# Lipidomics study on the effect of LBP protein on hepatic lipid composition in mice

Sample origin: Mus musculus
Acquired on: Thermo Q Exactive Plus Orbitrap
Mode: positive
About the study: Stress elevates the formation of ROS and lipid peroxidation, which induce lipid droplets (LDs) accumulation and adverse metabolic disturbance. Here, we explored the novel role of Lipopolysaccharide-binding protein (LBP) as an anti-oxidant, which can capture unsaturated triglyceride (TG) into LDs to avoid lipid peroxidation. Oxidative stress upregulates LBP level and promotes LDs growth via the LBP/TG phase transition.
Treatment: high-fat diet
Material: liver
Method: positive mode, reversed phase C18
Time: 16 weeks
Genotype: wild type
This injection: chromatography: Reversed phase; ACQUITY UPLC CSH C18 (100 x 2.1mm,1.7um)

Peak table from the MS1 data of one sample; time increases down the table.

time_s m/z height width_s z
95 476.279 1.0e5 7 -
95 901.808 9.5e4 8 -
95 465.263 8.7e4 5 -
95 531.271 7.6e4 9 -
95 502.377 7.3e4 12 -
95 350.307 5.5e4 20 -
95 207.175 4.7e4 18 -
96 444.334 3.4e5 9 1
96 278.249 1.5e5 30 -
96 462.149 1.3e5 57 -
96 385.275 1.3e5 9 -
96 472.366 1.2e5 12 -
96 341.270 1.1e5 54 -
96 207.139 1.0e5 23 -
96 307.191 9.6e4 36 -
96 302.234 9.5e4 62 -
96 229.108 9.0e4 27 -
96 368.316 8.9e4 12 -
96 516.429 8.2e4 38 -
96 213.186 7.2e4 12 -
96 572.300 7.0e4 9 -
96 873.778 6.6e4 23 -
96 313.202 6.5e4 12 -
96 307.228 6.1e4 23 -
98 548.277 4.2e5 12 1
98 564.250 1.8e5 9 -
98 421.237 1.3e5 8 -
98 650.286 1.2e5 8 -
98 236.169 9.6e4 21 -
98 570.261 9.0e4 12 -
98 255.197 8.8e4 23 -
98 436.344 7.9e4 30 -
98 225.113 7.5e4 52 -
98 372.312 7.2e4 9 -
98 203.092 6.0e4 38 -
98 271.155 5.2e4 26 -
99 1085.659 2.9e5 9 1
99 400.307 2.6e5 12 -
99 628.295 2.2e5 9 -
99 301.543 1.5e5 13 -
99 634.313 1.4e5 13 -
99 325.239 1.2e5 456 -
99 210.135 1.1e5 71 -
99 221.155 9.9e4 229 -
99 228.270 9.2e4 30 -
99 272.231 7.4e4 53 -
99 233.227 6.3e4 52 -
99 370.297 6.2e4 30 -
99 500.397 6.0e4 27 -
99 249.150 5.5e4 39 -
100 610.313 2.6e5 12 1
100 1109.658 2.0e5 8 -
100 626.286 1.5e5 11 -
100 283.228 1.2e5 153 -
100 453.282 1.0e5 9 -
100 343.249 9.3e4 30 -
100 258.099 9.0e4 43 -
100 257.140 8.3e4 56 -
100 251.238 7.8e4 50 -
100 314.242 7.3e4 39 -
100 371.281 6.5e4 32 -
100 640.292 6.3e4 13 -
100 403.234 5.6e4 19 -
101 448.344 3.6e5 11 1
101 540.251 2.5e5 11 -
101 604.296 2.4e5 15 1
101 546.259 2.3e5 12 -
101 314.270 1.8e5 457 -
101 579.391 1.7e5 9 -
101 275.202 1.6e5 478 -
101 278.221 1.6e5 385 -
101 356.280 1.4e5 8 -
101 279.648 1.4e5 12 -
101 308.092 1.3e5 23 -
101 358.981 1.1e5 11 -
101 628.555 9.8e4 20 -
101 577.521 9.3e4 18 -
101 405.263 9.2e4 12 -
101 383.281 8.8e4 15 -
101 228.106 7.8e4 39 -
101 213.150 7.0e4 36 -
101 239.129 6.7e4 23 -
101 224.129 6.4e4 45 -
101 323.187 6.0e4 23 -
101 311.186 5.7e4 12 -
101 241.108 5.0e4 22 -
103 316.322 5.3e5 16 1
103 573.306 5.3e5 12 1
103 555.295 5.1e5 11 1
103 1061.659 2.2e5 11 1
103 424.344 2.0e5 11 1
103 301.547 1.7e5 13 -
103 595.289 1.4e5 9 -
103 394.331 1.1e5 7 -
103 390.323 1.0e5 38 -
103 330.302 8.8e4 49 -
103 255.160 8.2e4 46 -
103 367.249 7.3e4 8 -
103 884.440 7.2e4 11 -
103 221.118 7.2e4 22 -
103 202.108 6.7e4 8 -
103 782.573 5.5e4 12 -
103 261.186 5.0e4 23 -
104 339.291 5.1e5 14 1
104 452.279 3.6e5 12 -
104 520.283 1.6e5 11 -
104 354.338 9.5e4 26 -
104 308.296 8.9e4 8 -
104 263.165 8.3e4 38 -
104 372.349 8.2e4 8 -
104 344.229 6.3e4 21 -
104 530.408 5.7e4 18 -
104 388.256 5.6e4 14 -
106 280.265 3.7e5 14 1
106 511.306 1.6e5 12 -
106 562.233 1.3e5 11 -
106 442.355 8.5e4 7 -
106 369.265 8.3e4 56 -
106 348.289 7.5e4 11 -
106 272.296 6.5e4 16 -
106 445.122 6.0e4 14 -
106 221.191 5.5e4 18 -
106 351.255 5.5e4 16 -
107 482.327 5.6e5 11 1
107 571.362 3.1e5 19 1
107 320.257 3.1e5 11 1
107 485.290 2.4e5 10 1
107 608.316 1.6e5 14 -
107 867.688 7.4e4 15 -
107 304.897 7.1e4 34 -
107 449.268 5.9e4 7 -
107 244.080 5.3e4 16 -
107 215.093 5.3e4 12 -
107 489.401 4.7e4 15 -
108 298.275 3.1e5 15 1
108 599.323 2.0e5 11 -
108 500.277 1.9e5 14 1
108 498.285 1.8e5 12 -
108 581.311 1.5e5 14 -
108 343.333 1.5e5 11 -
108 467.279 1.4e5 11 -
108 324.291 8.5e4 11 -
108 524.300 6.9e4 14 -
108 226.181 5.3e4 19 -
108 338.343 4.8e4 16 -
110 584.315 6.2e5 11 1
110 527.383 5.2e4 8 -
110 411.312 4.9e4 9 -
111 508.343 2.9e5 14 1
111 364.123 1.1e5 10 -
111 593.344 6.0e4 11 -
111 464.286 4.6e4 6 -
112 504.311 2.3e5 14 1
112 318.317 9.6e4 11 -
112 255.124 4.8e4 11 -
114 287.223 8.5e4 18 -
115 282.280 3.1e5 20 1
115 300.291 2.0e5 12 -
115 304.249 8.4e4 20 -
115 322.274 5.6e4 8 -
115 323.223 5.1e4 14 -
117 528.311 2.1e5 18 1
117 374.365 1.4e5 8 -
118 260.239 2.4e5 10 -
118 877.732 8.3e4 10 -
118 312.227 6.3e4 38 -
119 330.338 3.2e5 11 1
119 332.949 1.0e5 16 -
119 901.807 6.8e4 18 -
119 368.221 5.4e4 14 -
119 528.429 4.6e4 12 -
121 331.004 6.5e4 14 -
122 400.344 2.4e5 11 1
122 490.820 9.0e4 11 -
123 572.374 3.0e5 12 1
123 616.293 2.8e5 14 1
123 1029.633 2.6e5 10 1
123 648.284 2.2e5 14 -
123 853.730 1.5e5 17 -
123 540.307 1.4e5 12 -
123 850.789 1.3e5 102 -
123 687.205 1.2e5 73 -
123 632.257 1.1e5 11 -
123 255.945 1.1e5 14 -
123 600.471 9.5e4 14 -
123 272.260 8.3e4 12 -
123 255.197 7.4e4 81 -
123 243.020 6.7e4 23 -
125 991.677 7.4e5 8 1
125 515.316 5.5e5 8 2
125 555.391 4.0e5 11 -
125 478.330 3.4e5 11 1
125 301.545 2.5e5 7 -
125 596.267 2.4e5 11 -
125 654.300 2.0e5 11 -
125 576.283 1.7e5 12 -
125 556.445 1.6e5 11 -
125 530.326 1.5e5 13 -
125 293.296 1.5e5 12 -
125 665.322 1.5e5 7 -
